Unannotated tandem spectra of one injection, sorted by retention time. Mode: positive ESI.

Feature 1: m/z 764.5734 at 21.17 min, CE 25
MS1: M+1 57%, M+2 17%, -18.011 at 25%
102.128 999
158.963 40
184.073 47
226.951 67
288.921 156
467.409 36

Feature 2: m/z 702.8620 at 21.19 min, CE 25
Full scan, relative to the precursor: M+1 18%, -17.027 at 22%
90.977 48
158.964 125
184.073 65
226.951 999
294.938 65
362.926 237
430.912 66

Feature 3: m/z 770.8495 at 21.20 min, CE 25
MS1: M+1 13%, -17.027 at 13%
90.977 45
158.964 119
184.073 82
226.951 999
294.938 77
362.925 287
430.913 143

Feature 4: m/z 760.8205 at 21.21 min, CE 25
184.073 999
216.922 110
226.951 187
352.897 82
420.884 49

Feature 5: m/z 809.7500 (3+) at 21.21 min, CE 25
140.143 999
141.147 108
146.982 31
184.073 41
226.951 76
626.517 41
750.521 41
809.744 555
1074.476 76
1074.973 51
1143.552 48
1144.047 684
1144.538 496
1145.027 192
1145.539 36

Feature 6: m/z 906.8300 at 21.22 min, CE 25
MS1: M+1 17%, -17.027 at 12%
90.977 63
140.142 45
158.964 99
226.951 999
242.927 31
294.938 90
362.925 473
430.912 413
498.902 67

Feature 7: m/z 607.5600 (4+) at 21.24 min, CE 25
83.086 34
89.060 36
133.086 32
140.143 999
141.147 109
216.921 50
226.951 52
439.202 61
495.265 542
496.272 52
551.328 532
552.328 72
607.559 323
762.700 158
763.032 416
763.366 343
763.700 186
764.026 66
1004.400 32
1004.899 34
1073.979 149
1074.475 337
1074.977 282
1075.478 135
1075.969 39

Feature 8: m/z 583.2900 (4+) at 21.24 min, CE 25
89.060 51
90.977 35
106.951 57
133.086 52
140.143 895
141.146 82
158.964 74
174.937 97
226.951 666
242.925 999
243.942 203
288.922 51
310.913 126
311.928 55
362.924 104
378.899 231
379.916 64
446.890 46
583.287 112
730.336 138
730.671 404
731.004 352
731.336 171
731.669 44
1025.433 250
1025.932 356
1026.432 267
1026.935 125

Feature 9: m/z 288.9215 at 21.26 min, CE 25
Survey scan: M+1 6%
90.977 999
220.934 585

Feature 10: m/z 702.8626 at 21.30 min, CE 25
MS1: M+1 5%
90.977 45
158.964 114
226.951 999
294.938 68
362.925 241
430.913 72

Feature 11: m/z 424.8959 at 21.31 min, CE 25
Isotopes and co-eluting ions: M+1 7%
90.977 505
220.934 999
288.921 710

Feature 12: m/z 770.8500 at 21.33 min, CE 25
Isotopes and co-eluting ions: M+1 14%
90.977 59
158.964 106
184.073 94
226.951 999
294.938 66
362.926 327
430.913 160

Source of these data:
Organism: Homo sapiens
Mass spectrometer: ABI Sciex 6600 TripleTOF
Study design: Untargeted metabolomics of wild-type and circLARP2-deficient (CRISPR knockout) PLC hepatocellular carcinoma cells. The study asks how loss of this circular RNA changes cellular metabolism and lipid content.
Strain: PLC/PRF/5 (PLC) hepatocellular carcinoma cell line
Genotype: wild type
Material: Cultured cells
Run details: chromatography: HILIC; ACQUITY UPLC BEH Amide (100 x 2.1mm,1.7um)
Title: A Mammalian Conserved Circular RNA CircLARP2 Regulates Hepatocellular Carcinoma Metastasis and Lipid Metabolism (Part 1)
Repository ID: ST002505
